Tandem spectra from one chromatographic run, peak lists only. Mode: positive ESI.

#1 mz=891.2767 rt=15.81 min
strong (>30%): 283.0185 302.9638
medium (5-30%): 320.9637 401.2402 474.3457 545.1768 592.2580 609.5240 631.5049 649.5216 728.4503 816.4824
weak (<5%): 118.9822 131.0867 224.1617 297.2783 303.9664 339.2053 342.7192 448.2970 497.6783 764.0923

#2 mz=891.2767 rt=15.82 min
strong (>30%): 282.9858 302.9513 609.5125 631.6472 816.6227
medium (5-30%): 545.2631 546.1946 592.2965 619.3024 620.2700 649.5477 666.3484 667.4655 728.5828 745.6122 806.7249 809.6242 817.5870 831.5791 873.7025
weak (<5%): 805.6497 872.6523

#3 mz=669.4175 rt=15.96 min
strong (>30%): 477.3001 611.4125 651.3867
medium (5-30%): 308.0679 565.2875 583.4053 584.2344 587.6085 613.2972 624.4115 640.6436 652.4761
weak (<5%): 199.1809 301.2438 312.2454 362.3712 368.1653 414.1806 524.5366 544.5286 609.7205 625.1664

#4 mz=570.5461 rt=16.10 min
strong (>30%): 225.2111 272.3033
medium (5-30%): 135.0423 149.0331 254.2848 328.3192 496.5283
weak (<5%): 121.1490 123.1165 137.0926 151.1045 153.1249 158.1973 172.2159

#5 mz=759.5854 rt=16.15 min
strong (>30%): 184.1240 570.5790 697.5668 699.6453
medium (5-30%): 281.2006 430.1232 489.2297 504.2179 513.1978 571.8108 603.7661 610.6306 683.5945 700.6666 701.6782 723.7265 729.4972 730.3764 733.6234 741.5348 742.5095 747.5707

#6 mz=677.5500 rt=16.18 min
strong (>30%): 184.0732
medium (5-30%): 185.0769 186.0776

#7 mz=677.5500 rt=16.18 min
strong (>30%): 184.0719 185.0410
medium (5-30%): 186.0475 659.5742

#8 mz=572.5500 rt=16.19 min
strong (>30%): 225.1469 226.1415 272.2276 273.2163
medium (5-30%): 123.1071 135.0334 136.0599 137.0734 149.0711 254.2193 255.2177 274.2202 328.2795 329.2647 497.4806 498.4644
weak (<5%): 121.0376 150.0878 153.0992 158.1931 207.1458 208.1841

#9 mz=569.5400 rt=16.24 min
strong (>30%): 225.1743 272.2843
medium (5-30%): 123.0746 135.1012 137.0910 149.0926 254.2784 328.3186 496.5390
weak (<5%): 121.0581 151.1097 153.1029 163.1280 172.1758 207.1797

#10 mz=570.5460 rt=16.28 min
strong (>30%): 225.1840 272.2542
medium (5-30%): 123.0941 135.0280 226.2740 254.2446 273.2486 328.2693 496.5112
weak (<5%): 121.0561 137.1616 149.0964 151.1341 163.1807 207.2550 255.2375 329.3717 497.5399

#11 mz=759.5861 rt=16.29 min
strong (>30%): 184.0706 503.5411 504.2300 574.4577 618.5955 635.5720 636.4131 661.4705 674.6142 699.9400 700.5453 701.4620 741.5886
medium (5-30%): 185.0900 317.1986 501.4522 505.1797 570.5202 576.5953 597.5753 621.5417 697.5529

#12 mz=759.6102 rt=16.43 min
strong (>30%): 183.9820 576.4845 700.5594 701.6706
medium (5-30%): 185.0820 281.0953 502.4902 504.0470 505.2272 522.1146 574.4658 577.7128 597.3942 619.9776 621.3527 672.6601 723.6906 724.4393 725.6546 729.4717 740.5026 742.2646

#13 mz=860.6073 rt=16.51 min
strong (>30%): 184.0733 262.2528
medium (5-30%): 196.9943 264.2645 267.2059 276.9844 340.7058 380.9782 385.2058 392.7302 553.0938 554.7100 568.2431 576.7466 619.4636 775.4766 802.5071
weak (<5%): 100.8857

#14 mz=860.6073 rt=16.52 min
strong (>30%): 518.4767 842.6378
medium (5-30%): 536.4878 802.5768
weak (<5%): 724.5693 775.6049

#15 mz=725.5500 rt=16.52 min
strong (>30%): 541.4781 542.4805
medium (5-30%): 146.9817 540.4752 665.4700 666.4738

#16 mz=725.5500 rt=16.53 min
strong (>30%): 665.5632 666.3861
medium (5-30%): 541.5027 664.9011

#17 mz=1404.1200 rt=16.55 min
strong (>30%): 701.5389 702.5623 703.5391 884.6321 885.6439 886.6854
weak (<5%): 683.7046 715.7262 716.6401

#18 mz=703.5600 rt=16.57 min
strong (>30%): 184.0259 185.0063
medium (5-30%): 186.0417 685.5497

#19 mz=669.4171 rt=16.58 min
strong (>30%): 611.3986
medium (5-30%): 544.6318 545.6212 651.5890
weak (<5%): 303.2324 390.9422

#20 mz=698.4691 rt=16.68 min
strong (>30%): 499.2394 555.3018
medium (5-30%): 514.4581 515.4624 611.3641 639.4536
weak (<5%): 443.1777 638.4512

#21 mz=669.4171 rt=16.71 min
strong (>30%): 611.4648
medium (5-30%): 507.6078 533.5266 543.5418 544.4878 545.6592 567.2512 593.4045 610.7895 624.5084
weak (<5%): 250.0303 448.9981 458.3539 489.7006 542.6257 575.6348 609.3656 650.5991 654.4778

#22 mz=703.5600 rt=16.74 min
strong (>30%): 184.0802
medium (5-30%): 185.0523 186.0619 685.6144
weak (<5%): 684.6565

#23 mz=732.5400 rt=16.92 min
strong (>30%): 184.1015
medium (5-30%): 185.0872 186.0725

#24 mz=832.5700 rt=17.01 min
strong (>30%): 184.0409 750.6232
medium (5-30%): 185.0225 186.0550
weak (<5%): 647.7470 773.6393

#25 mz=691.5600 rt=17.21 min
strong (>30%): 184.0732
medium (5-30%): 185.0768 186.0776
weak (<5%): 124.9996

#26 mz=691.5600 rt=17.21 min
strong (>30%): 184.0815
medium (5-30%): 185.0790 186.1399 673.6161
weak (<5%): 672.6378

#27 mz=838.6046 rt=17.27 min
strong (>30%): 653.6425 780.5989
medium (5-30%): 502.3386 651.7257 652.6293 697.3447 778.5550 806.5674
weak (<5%): 768.6062 820.6501

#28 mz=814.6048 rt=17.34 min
strong (>30%): 146.9816 184.0733 631.4693
medium (5-30%): 609.4935 755.4644
weak (<5%): 187.0603 198.0801 267.2825 279.1538 392.3042 503.1613 772.6909

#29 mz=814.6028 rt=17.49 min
strong (>30%): 629.5980 756.5988
medium (5-30%): 627.6140 628.5903
weak (<5%): 755.3610

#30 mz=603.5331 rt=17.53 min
strong (>30%): 263.2096 319.2418 603.5271
medium (5-30%): 149.0636 161.0606 163.1106 175.0840 177.1556 245.2825 249.1725 267.2356 341.3398 529.5096 547.5425
weak (<5%): 133.1445 147.0795 189.2172 203.1896 221.1714 265.1508 301.2554 511.5331

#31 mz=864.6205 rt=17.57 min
strong (>30%): 779.5950 806.5472
medium (5-30%): 604.5411 679.5886 804.6621 805.5939
weak (<5%): 608.3097 807.4538

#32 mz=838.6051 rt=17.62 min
strong (>30%): 653.5212
medium (5-30%): 778.5955 780.5598
weak (<5%): 838.5969

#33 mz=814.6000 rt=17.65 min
strong (>30%): 629.5484 756.5746
medium (5-30%): 627.5334 628.5605 673.6260
weak (<5%): 755.7269

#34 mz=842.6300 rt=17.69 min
strong (>30%): 784.5786 804.6124
medium (5-30%): 771.5219 783.6357 805.6643
weak (<5%): 518.4224 657.4885 782.6753

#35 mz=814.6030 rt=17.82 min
strong (>30%): 629.5463 756.5557
medium (5-30%): 627.5620 628.5518
weak (<5%): 673.5661

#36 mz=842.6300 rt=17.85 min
strong (>30%): 784.5610 804.5668 805.6095
medium (5-30%): 464.2578 518.4051 600.3202 757.4141 771.5402 782.5403 783.6184 806.4886 824.8084 825.7996
weak (<5%): 538.2546 629.5705 657.4142 725.2454 770.6158 785.1947 797.0261 798.5761

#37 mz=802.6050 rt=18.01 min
strong (>30%): 184.0733 619.5302
medium (5-30%): 146.9816 164.9577 425.3437 444.2173 445.2170 505.5801 619.4603 657.8978 683.4472 720.4547 743.5355
weak (<5%): 117.9964 205.2148 275.1681 589.3705

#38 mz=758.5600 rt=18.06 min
strong (>30%): 184.0321
medium (5-30%): 185.0305 186.0384

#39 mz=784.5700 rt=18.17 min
strong (>30%): 183.9865
medium (5-30%): 184.9839 186.0002
weak (<5%): 725.5450

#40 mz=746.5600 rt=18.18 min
strong (>30%): 184.0659
medium (5-30%): 185.0392 186.0638 362.2298 622.5349 728.5466
weak (<5%): 385.3610

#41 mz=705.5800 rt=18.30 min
strong (>30%): 184.0730
medium (5-30%): 185.0767 186.0775

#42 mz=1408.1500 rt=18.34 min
strong (>30%): 703.6198 704.5812 886.6873 887.6265
medium (5-30%): 705.5626 888.5941
weak (<5%): 717.5525 718.5978

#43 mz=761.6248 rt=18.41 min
strong (>30%): 183.9886 703.6680
medium (5-30%): 521.3404 523.4562 610.1774 620.4247 622.9378 637.7708 718.2849 719.6564 725.6632 742.7587 743.6757 761.6253
weak (<5%): 323.0546 356.0812 367.0873 450.4524 502.3814 519.4779 578.4841 731.6553

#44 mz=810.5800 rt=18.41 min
strong (>30%): 184.0732
medium (5-30%): 185.0769 186.0776
weak (<5%): 124.9997

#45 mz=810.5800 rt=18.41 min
strong (>30%): 184.0477 185.0252
medium (5-30%): 186.0218
weak (<5%): 186.9994

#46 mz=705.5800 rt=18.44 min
strong (>30%): 184.0730
medium (5-30%): 185.0767 186.0775
weak (<5%): 124.9996

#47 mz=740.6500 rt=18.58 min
strong (>30%): 184.0789
medium (5-30%): 185.0771 186.0807 710.8801 722.7701

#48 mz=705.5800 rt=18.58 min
strong (>30%): 184.0731
medium (5-30%): 185.0769 186.0775
weak (<5%): 124.9998

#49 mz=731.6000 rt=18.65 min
strong (>30%): 184.0653
medium (5-30%): 185.0638 186.0520 682.1846 713.5750

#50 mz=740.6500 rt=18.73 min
strong (>30%): 184.0157
medium (5-30%): 184.9969 599.4949 722.5815
weak (<5%): 185.9933

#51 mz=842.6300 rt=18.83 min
strong (>30%): 784.5432
medium (5-30%): 783.5727 804.6005
weak (<5%): 184.0435 805.5829

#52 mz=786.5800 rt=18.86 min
strong (>30%): 184.0733 185.0770 186.0777
medium (5-30%): 187.0812
weak (<5%): 124.9998

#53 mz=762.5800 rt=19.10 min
strong (>30%): 184.0731 185.0768 186.0775
medium (5-30%): 187.0810
weak (<5%): 124.9995

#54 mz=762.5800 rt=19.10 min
strong (>30%): 184.0672 185.0506 186.0436
medium (5-30%): 187.0600
weak (<5%): 188.0343

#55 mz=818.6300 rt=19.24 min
strong (>30%): 184.0102 760.6499
medium (5-30%): 759.5075 780.6702
weak (<5%): 635.5381

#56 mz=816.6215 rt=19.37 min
strong (>30%): 184.0535 758.6312
medium (5-30%): 550.4418 631.6052 675.4182 757.6754 773.5888
weak (<5%): 503.5100 504.4096 506.4624

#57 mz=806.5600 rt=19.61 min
strong (>30%): 146.9817 623.5005 747.4933 806.5672
medium (5-30%): 184.0732 601.5186

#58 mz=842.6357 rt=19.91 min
strong (>30%): 784.6190
medium (5-30%): 184.0698 458.2937 657.6616 701.7040 782.9019 783.5438
weak (<5%): 656.8818

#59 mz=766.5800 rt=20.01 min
strong (>30%): 184.0354 625.5246 706.5126
medium (5-30%): 707.5135
weak (<5%): 526.3135 705.5018

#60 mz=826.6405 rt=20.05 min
strong (>30%): 184.1325 767.6700 768.7264
medium (5-30%): 627.5938 808.5488
weak (<5%): 372.1253 462.4463 464.7731 560.4507 629.6879 703.2103 748.8129

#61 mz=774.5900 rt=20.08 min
strong (>30%): 184.0240
medium (5-30%): 184.9966 185.9998 390.2381

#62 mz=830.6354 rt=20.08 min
strong (>30%): 771.5504 772.5913
medium (5-30%): 504.4384 647.5196
weak (<5%): 184.0695 770.5712 790.6119

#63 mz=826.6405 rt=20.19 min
strong (>30%): 767.6107 768.6284
medium (5-30%): 184.1042 464.6846 520.3687 603.5199 627.4728 641.6727 643.6315 794.5244 808.5637
weak (<5%): 490.4915 495.2295 741.6061 809.4855

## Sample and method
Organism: Homo sapiens
Mass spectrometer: LTQ Velos ETD
Sample: method: LC-MS/MS lipidomics, positive mode; material: blood plasma; clinical group: undiagnosed disease network participant (proband or relative)
Data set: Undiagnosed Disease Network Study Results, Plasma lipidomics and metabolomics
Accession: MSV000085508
